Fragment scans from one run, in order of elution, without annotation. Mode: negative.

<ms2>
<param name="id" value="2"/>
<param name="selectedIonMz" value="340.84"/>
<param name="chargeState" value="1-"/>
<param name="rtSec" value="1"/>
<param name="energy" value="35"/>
<m_z>272.82 293.70 294.82 295.97 296.77 297.83 309.79 312.74 313.75 321.72 322.71 323.81 340.77</m_z>
<ab>24 52 523 322 999 195 66 217 36 110 461 94 158</ab>
</ms2>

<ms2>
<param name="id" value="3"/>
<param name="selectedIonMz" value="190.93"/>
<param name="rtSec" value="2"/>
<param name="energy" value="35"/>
<m_z>146.80 147.90</m_z>
<ab>999 48</ab>
</ms2>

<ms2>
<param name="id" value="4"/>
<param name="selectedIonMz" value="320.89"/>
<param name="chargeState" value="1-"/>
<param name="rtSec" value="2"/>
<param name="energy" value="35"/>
<m_z>174.94 175.97 252.95 274.79 275.95 276.76 277.82 301.83 302.90 303.82 320.75</m_z>
<ab>459 33 30 73 121 999 79 72 65 168 28</ab>
</ms2>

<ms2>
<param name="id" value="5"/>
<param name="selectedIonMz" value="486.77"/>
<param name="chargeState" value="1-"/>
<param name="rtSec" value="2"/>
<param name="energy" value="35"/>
<m_z>338.76 340.87 438.76 439.88 440.75 441.64 442.65 443.64 456.95 457.87 458.55 459.39 466.72 467.72 468.65 469.60 476.46 486.50</m_z>
<ab>32 39 111 486 999 221 75 43 36 80 210 47 104 410 982 287 31 402</ab>
</ms2>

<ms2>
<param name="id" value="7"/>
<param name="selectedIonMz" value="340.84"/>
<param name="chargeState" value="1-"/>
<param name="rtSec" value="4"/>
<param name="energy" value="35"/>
<m_z>243.94 272.95 293.95 294.74 295.72 296.67 297.80 309.73 312.12 312.80 321.73 322.70 323.72 340.71</m_z>
<ab>31 22 69 398 279 999 123 83 31 178 135 450 99 134</ab>
</ms2>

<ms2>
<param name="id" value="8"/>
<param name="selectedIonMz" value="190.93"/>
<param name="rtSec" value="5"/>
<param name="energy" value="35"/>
<m_z>145.81 146.77 147.81</m_z>
<ab>52 999 52</ab>
</ms2>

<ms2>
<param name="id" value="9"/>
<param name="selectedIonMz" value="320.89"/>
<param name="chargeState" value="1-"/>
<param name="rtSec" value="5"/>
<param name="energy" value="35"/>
<m_z>130.94 174.99 252.88 273.74 274.90 276.09 276.78 277.82 301.02 301.82 302.77 303.86</m_z>
<ab>23 469 25 28 103 224 999 82 27 77 85 234</ab>
</ms2>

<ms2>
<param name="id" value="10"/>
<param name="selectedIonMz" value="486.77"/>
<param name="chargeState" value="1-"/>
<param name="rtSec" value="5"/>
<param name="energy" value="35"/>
<m_z>341.04 416.76 418.87 438.70 439.85 440.68 441.74 442.73 457.68 458.52 459.61 463.09 466.92 467.69 468.69 469.69 476.49 486.48</m_z>
<ab>45 35 50 130 432 789 233 74 105 114 56 38 140 367 999 216 49 298</ab>
</ms2>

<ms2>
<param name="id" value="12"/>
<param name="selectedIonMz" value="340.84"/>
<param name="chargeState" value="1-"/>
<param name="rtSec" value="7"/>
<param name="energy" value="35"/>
<m_z>243.76 272.87 293.70 294.81 295.85 296.74 297.85 309.82 310.85 311.84 312.73 313.74 318.56 321.75 322.76 323.80 330.80 340.68</m_z>
<ab>47 53 65 509 359 999 142 105 26 38 170 47 26 221 448 139 34 157</ab>
</ms2>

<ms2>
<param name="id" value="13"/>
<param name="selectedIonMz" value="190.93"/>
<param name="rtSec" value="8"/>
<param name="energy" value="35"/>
<m_z>146.15 146.86 147.85</m_z>
<ab>95 999 63</ab>
</ms2>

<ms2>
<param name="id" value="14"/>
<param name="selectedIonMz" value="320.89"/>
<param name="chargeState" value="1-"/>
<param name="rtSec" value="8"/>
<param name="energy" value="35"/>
<m_z>175.01 252.93 273.65 274.85 276.00 276.78 277.87 301.73 302.78 303.78 321.14</m_z>
<ab>406 29 49 143 291 999 102 203 137 324 39</ab>
</ms2>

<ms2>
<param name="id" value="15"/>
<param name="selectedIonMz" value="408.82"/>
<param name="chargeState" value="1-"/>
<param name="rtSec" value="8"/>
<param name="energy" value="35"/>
<m_z>334.77 339.63 340.68 341.78 361.90 362.82 363.76 364.75 365.69 380.52 384.60 385.32 386.12 389.30 390.02 390.75 391.75 408.63</m_z>
<ab>110 206 999 164 152 324 208 473 90 73 34 47 39 190 168 253 166 115</ab>
</ms2>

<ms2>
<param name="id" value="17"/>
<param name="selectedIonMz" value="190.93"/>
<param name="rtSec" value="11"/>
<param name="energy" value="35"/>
<m_z>145.87 146.82 147.89</m_z>
<ab>86 999 59</ab>
</ms2>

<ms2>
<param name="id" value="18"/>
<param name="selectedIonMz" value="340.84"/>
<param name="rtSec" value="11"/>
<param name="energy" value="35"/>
<m_z>243.90 272.77 294.00 294.80 295.81 296.75 297.75 309.78 310.73 311.64 312.71 313.74 317.59 321.83 322.78 323.83 330.89 340.65</m_z>
<ab>107 81 109 544 522 999 226 147 34 59 196 59 42 366 425 171 62 182</ab>
</ms2>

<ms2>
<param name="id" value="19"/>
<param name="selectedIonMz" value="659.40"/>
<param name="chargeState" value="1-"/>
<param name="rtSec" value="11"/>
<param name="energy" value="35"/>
<m_z>599.36 600.42 611.75 612.61 613.57 614.58 635.96 639.48 640.46 641.53 642.53 657.34</m_z>
<ab>999 277 124 181 127 23 51 102 101 111 41 24</ab>
</ms2>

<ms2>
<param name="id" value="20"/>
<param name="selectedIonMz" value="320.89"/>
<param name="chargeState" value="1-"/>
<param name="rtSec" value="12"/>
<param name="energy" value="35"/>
<m_z>130.98 175.02 176.09 244.20 252.91 273.78 274.86 275.98 276.74 277.82 288.10 289.94 297.60 301.78 302.79 303.79 310.76 320.65</m_z>
<ab>21 387 22 26 44 49 152 196 999 118 21 26 29 205 185 448 26 39</ab>
</ms2>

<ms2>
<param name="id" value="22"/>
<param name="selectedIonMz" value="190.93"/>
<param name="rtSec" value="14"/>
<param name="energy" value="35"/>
<m_z>145.89 146.84 147.90</m_z>
<ab>78 999 65</ab>
</ms2>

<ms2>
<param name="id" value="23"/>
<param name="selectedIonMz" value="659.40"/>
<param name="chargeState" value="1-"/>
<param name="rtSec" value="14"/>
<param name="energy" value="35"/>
<m_z>521.70 523.58 590.54 591.48 592.41 599.24 600.29 610.59 611.72 612.57 613.42 614.08 614.69 630.45 639.48 640.65 641.57 657.65</m_z>
<ab>53 50 146 147 108 999 325 50 168 248 191 37 75 55 131 237 99 43</ab>
</ms2>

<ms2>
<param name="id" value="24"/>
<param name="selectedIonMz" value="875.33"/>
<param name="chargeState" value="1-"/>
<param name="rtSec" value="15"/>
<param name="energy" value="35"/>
<m_z>602.76 625.98 667.94 710.06 727.24 727.91 738.38 810.76 827.07 828.04 828.84 829.68 830.41 831.06 855.20 856.53 857.40 858.24</m_z>
<ab>21 43 55 139 65 999 27 30 66 199 747 113 20 21 57 29 78 34</ab>
</ms2>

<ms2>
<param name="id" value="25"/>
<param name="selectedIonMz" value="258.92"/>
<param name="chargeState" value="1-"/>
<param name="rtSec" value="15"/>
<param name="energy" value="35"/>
<m_z>189.93 190.85 191.90 211.88 212.81 214.02 214.85 239.80 240.84 241.82</m_z>
<ab>110 999 54 23 25 25 52 157 45 23</ab>
</ms2>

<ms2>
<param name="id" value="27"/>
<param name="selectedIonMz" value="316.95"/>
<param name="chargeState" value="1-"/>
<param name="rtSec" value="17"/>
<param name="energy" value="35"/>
<m_z>112.88 180.86 248.80 249.91</m_z>
<ab>40 220 999 37</ab>
</ms2>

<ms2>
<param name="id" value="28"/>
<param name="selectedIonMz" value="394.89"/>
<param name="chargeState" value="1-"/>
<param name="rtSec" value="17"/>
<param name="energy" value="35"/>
<m_z>190.96 257.95 258.74 259.88 310.81 324.86 325.94 326.76 327.78 347.68 348.79 349.71 350.70 375.69 376.78</m_z>
<ab>55 72 499 40 42 78 171 999 99 37 38 28 43 25 37</ab>
</ms2>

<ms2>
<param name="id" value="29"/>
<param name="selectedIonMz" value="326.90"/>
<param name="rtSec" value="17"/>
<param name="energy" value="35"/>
<m_z>112.96 146.81 190.07 190.84 191.81 213.02 230.95 242.86 257.71 258.71 259.77 279.77 280.98 281.89 282.80 283.87 307.72 308.95</m_z>
<ab>43 66 80 999 60 41 31 45 135 844 77 28 32 75 50 31 26 30</ab>
</ms2>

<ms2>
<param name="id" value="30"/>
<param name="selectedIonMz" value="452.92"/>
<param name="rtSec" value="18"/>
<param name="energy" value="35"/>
<m_z>248.93 316.72 317.78 368.53 384.61 385.67 405.68 406.78 407.69 434.72</m_z>
<ab>39 999 48 26 429 39 22 73 52 23</ab>
</ms2>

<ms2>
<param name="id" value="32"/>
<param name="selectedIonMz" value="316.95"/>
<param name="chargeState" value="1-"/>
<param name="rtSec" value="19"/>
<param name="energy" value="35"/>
<m_z>112.87 180.90 248.74 249.90</m_z>
<ab>38 222 999 28</ab>
</ms2>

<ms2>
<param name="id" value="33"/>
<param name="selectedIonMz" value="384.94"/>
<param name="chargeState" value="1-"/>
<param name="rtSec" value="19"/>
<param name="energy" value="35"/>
<m_z>180.97 248.81 249.80 316.09 316.69 317.82 338.72 339.76 340.61 341.78</m_z>
<ab>42 999 50 66 870 48 41 43 29 21</ab>
</ms2>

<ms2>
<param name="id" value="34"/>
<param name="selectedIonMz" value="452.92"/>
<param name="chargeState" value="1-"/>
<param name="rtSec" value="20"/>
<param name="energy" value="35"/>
<m_z>248.90 316.72 317.80 384.03 384.68 385.71 406.80 407.71</m_z>
<ab>46 999 42 41 325 21 44 26</ab>
</ms2>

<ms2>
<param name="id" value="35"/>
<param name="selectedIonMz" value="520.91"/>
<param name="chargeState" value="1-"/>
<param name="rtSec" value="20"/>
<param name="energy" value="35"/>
<m_z>248.82 316.66 384.61 385.71 452.59 453.69 473.71 474.73 475.68 502.57</m_z>
<ab>35 71 999 60 532 32 28 45 27 22</ab>
</ms2>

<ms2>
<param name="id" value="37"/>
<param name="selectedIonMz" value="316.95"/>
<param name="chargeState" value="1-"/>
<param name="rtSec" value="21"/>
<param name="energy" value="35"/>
<m_z>112.95 180.88 248.79 249.92</m_z>
<ab>44 211 999 43</ab>
</ms2>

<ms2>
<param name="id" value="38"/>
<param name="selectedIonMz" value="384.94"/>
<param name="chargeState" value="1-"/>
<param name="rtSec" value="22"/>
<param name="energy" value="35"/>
<m_z>181.00 248.77 249.85 299.79 316.63 317.74 338.84 339.77 340.94</m_z>
<ab>42 999 32 22 999 59 32 31 21</ab>
</ms2>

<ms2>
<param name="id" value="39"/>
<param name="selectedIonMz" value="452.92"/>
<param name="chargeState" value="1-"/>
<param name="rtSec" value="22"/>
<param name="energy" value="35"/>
<m_z>248.88 316.72 317.70 384.61 385.71 406.79</m_z>
<ab>43 999 41 381 21 21</ab>
</ms2>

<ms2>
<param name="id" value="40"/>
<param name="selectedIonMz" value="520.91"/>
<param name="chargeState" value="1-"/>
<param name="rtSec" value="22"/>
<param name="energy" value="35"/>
<m_z>248.88 316.82 384.65 385.72 452.58 453.72 474.63</m_z>
<ab>38 67 999 43 411 36 29</ab>
</ms2>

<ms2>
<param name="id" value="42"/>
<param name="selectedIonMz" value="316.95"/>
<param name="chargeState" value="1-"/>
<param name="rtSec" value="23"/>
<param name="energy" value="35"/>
<m_z>112.89 180.92 248.80 249.92</m_z>
<ab>39 232 999 39</ab>
</ms2>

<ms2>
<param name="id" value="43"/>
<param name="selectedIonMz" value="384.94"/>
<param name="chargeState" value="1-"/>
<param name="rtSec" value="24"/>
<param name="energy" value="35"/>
<m_z>112.99 180.93 248.82 249.92 316.66 317.69 338.82 339.88</m_z>
<ab>24 40 999 41 903 64 41 26</ab>
</ms2>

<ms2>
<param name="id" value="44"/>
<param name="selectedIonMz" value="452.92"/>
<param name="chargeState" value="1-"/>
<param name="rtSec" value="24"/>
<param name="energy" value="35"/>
<m_z>248.88 316.74 317.70 384.63 385.81 406.72 407.58</m_z>
<ab>48 999 46 352 27 26 22</ab>
</ms2>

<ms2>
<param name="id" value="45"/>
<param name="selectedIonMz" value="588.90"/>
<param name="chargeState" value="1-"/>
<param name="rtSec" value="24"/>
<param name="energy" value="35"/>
<m_z>316.75 384.67 436.77 450.68 452.57 453.63 503.76 504.65 518.52 520.51 521.64 540.62 541.59 542.67 543.64 569.52 570.58</m_z>
<ab>94 97 31 22 999 61 39 21 49 411 54 28 67 75 20 28 24</ab>
</ms2>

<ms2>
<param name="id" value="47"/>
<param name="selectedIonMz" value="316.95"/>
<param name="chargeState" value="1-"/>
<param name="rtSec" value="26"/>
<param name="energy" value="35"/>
<m_z>112.99 180.91 248.81 249.78</m_z>
<ab>37 220 999 31</ab>
</ms2>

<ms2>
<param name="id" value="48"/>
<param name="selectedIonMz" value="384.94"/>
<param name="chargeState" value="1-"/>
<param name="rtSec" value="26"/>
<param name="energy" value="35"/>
<m_z>180.96 248.75 249.85 299.88 300.88 316.65 317.69 337.78 338.84 339.83 340.81 341.74 356.67 365.79 366.74 367.86</m_z>
<ab>53 999 50 35 35 903 92 44 123 149 88 33 27 30 74 29</ab>
</ms2>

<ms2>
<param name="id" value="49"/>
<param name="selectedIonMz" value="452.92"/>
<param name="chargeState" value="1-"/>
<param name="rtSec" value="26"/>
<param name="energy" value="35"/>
<m_z>248.91 316.67 317.76 367.85 368.72 369.66 384.06 384.71 385.71 405.57 406.94 407.73 408.69 424.73 433.74 434.75 435.67</m_z>
<ab>56 999 74 83 153 25 110 457 68 165 320 203 43 56 71 89 42</ab>
</ms2>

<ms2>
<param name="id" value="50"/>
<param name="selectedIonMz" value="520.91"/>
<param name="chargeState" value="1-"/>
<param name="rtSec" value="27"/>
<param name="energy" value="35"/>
<m_z>316.82 367.33 368.54 384.57 435.75 436.67 437.63 451.54 452.60 453.63 473.56 474.65 475.70 476.71 500.93 501.63 502.77 503.77</m_z>
<ab>108 57 67 999 109 228 70 155 656 138 289 435 323 81 65 158 129 88</ab>
</ms2>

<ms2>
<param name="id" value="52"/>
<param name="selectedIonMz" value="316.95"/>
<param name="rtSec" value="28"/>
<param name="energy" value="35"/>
<m_z>112.98 180.89 220.87 232.84 248.76 249.91 269.82 270.92 271.78 272.79 273.84 297.89 298.91 299.92 306.50</m_z>
<ab>65 397 127 26 999 62 51 117 132 66 48 58 77 55 26</ab>
</ms2>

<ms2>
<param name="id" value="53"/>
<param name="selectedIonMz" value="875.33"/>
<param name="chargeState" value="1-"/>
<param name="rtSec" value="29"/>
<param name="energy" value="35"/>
<m_z>625.80 668.17 709.45 710.10 727.32 727.92 729.02 827.36 828.66</m_z>
<ab>48 108 29 165 184 833 31 64 999</ab>
</ms2>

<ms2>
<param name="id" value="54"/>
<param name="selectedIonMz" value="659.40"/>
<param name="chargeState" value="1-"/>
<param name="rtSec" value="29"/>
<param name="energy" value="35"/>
<m_z>521.85 589.63 590.71 599.28 600.43 611.50 612.59 613.63 639.73 640.67 641.41</m_z>
<ab>24 34 43 999 332 71 107 85 48 54 24</ab>
</ms2>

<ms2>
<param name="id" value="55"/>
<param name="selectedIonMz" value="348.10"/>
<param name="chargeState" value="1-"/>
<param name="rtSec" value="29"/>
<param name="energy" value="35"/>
<m_z>207.00 208.09 264.90 278.96 280.96 290.86 301.09 302.11 302.76 304.05 304.95 320.88 328.71 329.92 330.87</m_z>
<ab>950 58 36 95 102 298 67 37 80 999 188 38 42 51 39</ab>
</ms2>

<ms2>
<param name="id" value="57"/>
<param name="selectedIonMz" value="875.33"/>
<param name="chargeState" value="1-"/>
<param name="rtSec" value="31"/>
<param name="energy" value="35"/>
<m_z>625.78 668.03 710.04 727.85 728.78 827.52 828.68 829.69 855.93</m_z>
<ab>42 101 248 999 21 66 895 35 33</ab>
</ms2>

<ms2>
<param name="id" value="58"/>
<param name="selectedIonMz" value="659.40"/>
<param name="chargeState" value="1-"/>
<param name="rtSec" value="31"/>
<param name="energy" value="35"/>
<m_z>589.70 591.72 599.32 600.39 611.83 612.86 613.79 640.61</m_z>
<ab>27 26 999 286 34 64 50 39</ab>
</ms2>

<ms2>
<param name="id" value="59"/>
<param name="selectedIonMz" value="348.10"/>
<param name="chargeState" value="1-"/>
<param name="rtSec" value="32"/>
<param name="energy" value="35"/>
<m_z>206.96 208.11 278.92 280.95 290.88 301.85 302.82 303.98 304.89 328.83 329.81 330.87</m_z>
<ab>999 51 55 56 312 33 96 955 123 24 54 31</ab>
</ms2>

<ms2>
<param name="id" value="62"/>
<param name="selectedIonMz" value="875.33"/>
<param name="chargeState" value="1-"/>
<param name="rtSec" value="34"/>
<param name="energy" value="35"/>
<m_z>524.88 625.81 668.28 709.97 727.79 728.96 810.58 828.19 828.82 855.66</m_z>
<ab>27 50 85 176 999 31 21 124 730 29</ab>
</ms2>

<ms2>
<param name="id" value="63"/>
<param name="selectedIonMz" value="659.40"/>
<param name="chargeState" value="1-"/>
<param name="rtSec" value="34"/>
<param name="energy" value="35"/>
<m_z>590.62 599.33 600.40 611.62 612.72 613.47 639.52 640.51 641.66</m_z>
<ab>22 999 420 55 56 55 21 34 40</ab>
</ms2>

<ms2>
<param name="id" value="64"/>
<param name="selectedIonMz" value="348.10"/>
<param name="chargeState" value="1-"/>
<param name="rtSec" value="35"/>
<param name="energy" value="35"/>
<m_z>206.99 208.01 278.90 280.89 290.94 300.85 301.76 302.83 304.02 304.92 320.90 328.83 329.74 330.80</m_z>
<ab>961 58 41 44 331 37 46 87 999 136 22 28 32 48</ab>
</ms2>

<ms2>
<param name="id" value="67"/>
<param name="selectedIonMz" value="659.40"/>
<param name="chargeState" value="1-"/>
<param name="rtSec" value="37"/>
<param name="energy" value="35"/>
<m_z>599.33 600.43 611.71 612.68 613.60 614.54 640.63 641.70</m_z>
<ab>999 345 47 55 35 34 50 29</ab>
</ms2>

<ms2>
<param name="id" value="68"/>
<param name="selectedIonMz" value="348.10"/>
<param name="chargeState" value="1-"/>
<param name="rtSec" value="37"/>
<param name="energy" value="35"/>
<m_z>207.00 208.04 278.97 281.00 290.84 300.84 301.90 302.86 304.03 304.89 320.94 328.67 329.74 330.75</m_z>
<ab>945 51 43 56 300 37 21 89 999 110 21 35 45 24</ab>
</ms2>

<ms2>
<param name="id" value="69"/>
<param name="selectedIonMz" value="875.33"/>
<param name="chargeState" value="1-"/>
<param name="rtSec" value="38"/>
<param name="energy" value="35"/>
<m_z>625.92 668.21 710.00 727.79 828.19 828.80</m_z>
<ab>58 99 205 999 259 763</ab>
</ms2>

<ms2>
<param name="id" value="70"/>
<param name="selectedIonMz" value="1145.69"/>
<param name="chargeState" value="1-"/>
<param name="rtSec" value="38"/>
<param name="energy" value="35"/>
<m_z>737.91 903.99 1010.38 1029.44 1039.06 1041.18 1054.39 1080.10 1081.40 1097.23 1098.82 1099.48 1108.10 1122.24 1123.97 1126.29 1128.26 1146.00</m_z>
<ab>72 83 245 84 107 999 77 66 178 159 764 83 72 61 396 389 125 278</ab>
</ms2>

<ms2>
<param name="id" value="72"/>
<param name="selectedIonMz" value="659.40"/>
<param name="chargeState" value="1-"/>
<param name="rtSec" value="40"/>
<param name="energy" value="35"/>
<m_z>599.27 600.24 611.71 612.67 613.62 640.62</m_z>
<ab>999 348 26 40 29 24</ab>
</ms2>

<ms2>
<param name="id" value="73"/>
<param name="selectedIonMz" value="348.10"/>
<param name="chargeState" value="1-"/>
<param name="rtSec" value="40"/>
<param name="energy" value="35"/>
<m_z>206.95 208.06 278.83 280.92 290.87 300.85 301.82 302.84 304.01 304.94 320.65 328.84 329.86 330.85</m_z>
<ab>934 60 64 43 295 27 30 77 999 106 31 33 35 42</ab>
</ms2>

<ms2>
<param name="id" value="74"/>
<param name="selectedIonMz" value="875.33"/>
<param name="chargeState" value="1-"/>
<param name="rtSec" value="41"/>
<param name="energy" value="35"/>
<m_z>625.70 668.03 709.99 727.25 727.88 810.71 827.08 828.65 855.27</m_z>
<ab>105 111 257 147 950 30 21 999 27</ab>
</ms2>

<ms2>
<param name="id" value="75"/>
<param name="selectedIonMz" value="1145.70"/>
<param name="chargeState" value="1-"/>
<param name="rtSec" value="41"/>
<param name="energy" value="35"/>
<m_z>631.36 723.59 774.22 817.43 936.80 939.74 980.25 1041.21 1041.93 1081.24 1098.52 1099.16 1119.89 1120.71 1124.93 1126.37 1128.28 1145.46</m_z>
<ab>71 51 71 114 93 55 72 999 51 113 261 148 66 144 147 267 109 150</ab>
</ms2>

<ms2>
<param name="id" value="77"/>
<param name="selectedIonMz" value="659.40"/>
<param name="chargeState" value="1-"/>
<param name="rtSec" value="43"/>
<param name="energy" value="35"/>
<m_z>599.33 600.42 611.85 612.66 613.41 639.72 640.66 641.63</m_z>
<ab>999 327 51 23 33 27 35 31</ab>
</ms2>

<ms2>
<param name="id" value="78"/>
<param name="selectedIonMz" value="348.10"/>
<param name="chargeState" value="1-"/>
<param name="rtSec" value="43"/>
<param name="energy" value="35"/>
<m_z>207.00 208.11 278.92 280.99 290.91 300.75 301.75 302.75 304.02 304.91 305.86 328.83 329.76 330.79</m_z>
<ab>944 55 45 33 281 43 26 82 999 147 28 31 32 38</ab>
</ms2>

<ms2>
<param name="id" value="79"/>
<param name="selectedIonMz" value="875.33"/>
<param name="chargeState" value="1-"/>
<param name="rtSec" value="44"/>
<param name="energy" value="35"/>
<m_z>625.60 668.14 710.07 727.80 728.94 827.28 828.72 856.55</m_z>
<ab>31 91 260 999 23 70 864 23</ab>
</ms2>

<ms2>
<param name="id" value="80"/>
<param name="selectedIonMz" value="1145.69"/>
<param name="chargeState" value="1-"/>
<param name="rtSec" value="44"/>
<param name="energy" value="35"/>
<m_z>425.19 452.28 862.40 885.27 916.11 950.17 1000.40 1041.19 1077.78 1081.60 1096.12 1098.42 1099.26 1114.93 1125.56 1126.39 1127.12 1145.65</m_z>
<ab>159 214 54 74 93 140 132 999 204 330 181 338 333 141 185 256 122 105</ab>
</ms2>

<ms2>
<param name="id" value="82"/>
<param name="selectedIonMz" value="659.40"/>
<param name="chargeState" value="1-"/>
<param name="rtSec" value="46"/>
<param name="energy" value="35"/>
<m_z>599.28 600.31 611.56 612.65 613.66 614.59 639.35 640.65 641.72</m_z>
<ab>999 351 29 58 28 24 31 28 31</ab>
</ms2>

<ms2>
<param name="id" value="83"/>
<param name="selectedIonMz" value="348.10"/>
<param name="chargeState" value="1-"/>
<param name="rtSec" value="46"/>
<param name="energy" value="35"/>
<m_z>206.94 208.12 278.99 280.90 290.78 300.80 301.70 302.82 303.99 304.88 305.86 328.84 329.88 330.85</m_z>
<ab>881 43 35 49 266 43 20 75 999 118 31 41 47 50</ab>
</ms2>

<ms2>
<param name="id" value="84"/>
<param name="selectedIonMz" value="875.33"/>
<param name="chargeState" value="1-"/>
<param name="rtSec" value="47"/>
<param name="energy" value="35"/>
<m_z>625.83 668.22 710.04 727.82 828.76 829.55 856.56 875.48</m_z>
<ab>40 67 199 999 932 22 20 21</ab>
</ms2>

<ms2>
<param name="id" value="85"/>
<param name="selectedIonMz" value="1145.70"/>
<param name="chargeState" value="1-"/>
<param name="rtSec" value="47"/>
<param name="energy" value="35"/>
<m_z>868.52 944.29 960.05 1041.16 1081.60 1087.20 1094.23 1098.57 1099.31 1108.52 1109.26 1114.75 1121.39 1124.13 1126.02 1128.20 1136.31 1143.24</m_z>
<ab>166 184 113 999 237 181 123 397 321 454 217 168 123 247 409 195 177 154</ab>
</ms2>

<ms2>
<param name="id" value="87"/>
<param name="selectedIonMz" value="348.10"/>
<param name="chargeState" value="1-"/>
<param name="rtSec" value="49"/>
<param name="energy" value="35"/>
<m_z>206.93 208.09 278.85 280.88 290.80 300.77 302.92 303.98 304.93 305.75 328.78 329.79 330.89</m_z>
<ab>943 71 44 40 271 50 80 999 105 33 44 24 34</ab>
</ms2>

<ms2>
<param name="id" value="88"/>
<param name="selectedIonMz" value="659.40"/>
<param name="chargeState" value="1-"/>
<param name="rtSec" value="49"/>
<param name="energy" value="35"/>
<m_z>589.82 599.30 600.41 611.56 612.82 613.75 639.59 640.61 641.70</m_z>
<ab>25 999 315 27 80 38 43 45 21</ab>
</ms2>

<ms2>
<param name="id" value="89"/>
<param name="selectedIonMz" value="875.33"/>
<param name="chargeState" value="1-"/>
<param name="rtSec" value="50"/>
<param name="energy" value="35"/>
<m_z>625.77 668.12 710.05 727.24 727.85 728.85 827.43 828.70 875.48</m_z>
<ab>63 66 235 59 999 44 41 920 29</ab>
</ms2>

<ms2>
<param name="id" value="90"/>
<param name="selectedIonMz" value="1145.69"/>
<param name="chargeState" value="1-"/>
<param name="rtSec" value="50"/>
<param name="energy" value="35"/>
<m_z>816.43 902.75 922.96 970.61 991.51 1004.92 1041.10 1046.19 1081.35 1098.82 1107.03 1108.62 1112.10 1113.03 1126.32 1127.17 1127.79</m_z>
<ab>143 39 66 60 120 90 999 51 81 443 80 96 67 90 85 125 46</ab>
</ms2>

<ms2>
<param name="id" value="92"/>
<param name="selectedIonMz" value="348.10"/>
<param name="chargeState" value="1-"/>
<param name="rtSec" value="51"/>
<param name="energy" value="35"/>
<m_z>206.97 207.95 278.87 280.89 290.96 300.82 301.79 302.76 304.00 305.01 310.74 328.80 329.87 330.90</m_z>
<ab>919 47 38 56 268 36 20 62 999 106 63 58 28 33</ab>
</ms2>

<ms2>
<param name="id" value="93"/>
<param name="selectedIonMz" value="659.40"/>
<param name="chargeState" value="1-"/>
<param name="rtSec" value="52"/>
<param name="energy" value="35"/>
<m_z>589.96 599.29 600.40 611.85 612.62 613.46 616.29 640.71 641.79 642.66</m_z>
<ab>29 999 362 41 63 46 23 63 39 21</ab>
</ms2>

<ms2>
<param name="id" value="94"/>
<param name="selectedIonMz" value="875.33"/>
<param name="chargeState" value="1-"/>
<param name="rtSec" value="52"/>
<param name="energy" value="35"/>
<m_z>625.39 668.10 709.92 727.27 727.97 828.03 828.68</m_z>
<ab>42 122 221 185 999 80 874</ab>
</ms2>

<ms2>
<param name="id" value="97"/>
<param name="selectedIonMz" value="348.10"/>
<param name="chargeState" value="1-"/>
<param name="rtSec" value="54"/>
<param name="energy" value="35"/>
<m_z>206.94 207.91 278.82 280.91 290.89 300.81 301.86 302.79 304.00 304.85 310.89 328.78 329.83 330.80</m_z>
<ab>990 56 68 82 253 40 26 58 999 133 47 39 37 33</ab>
</ms2>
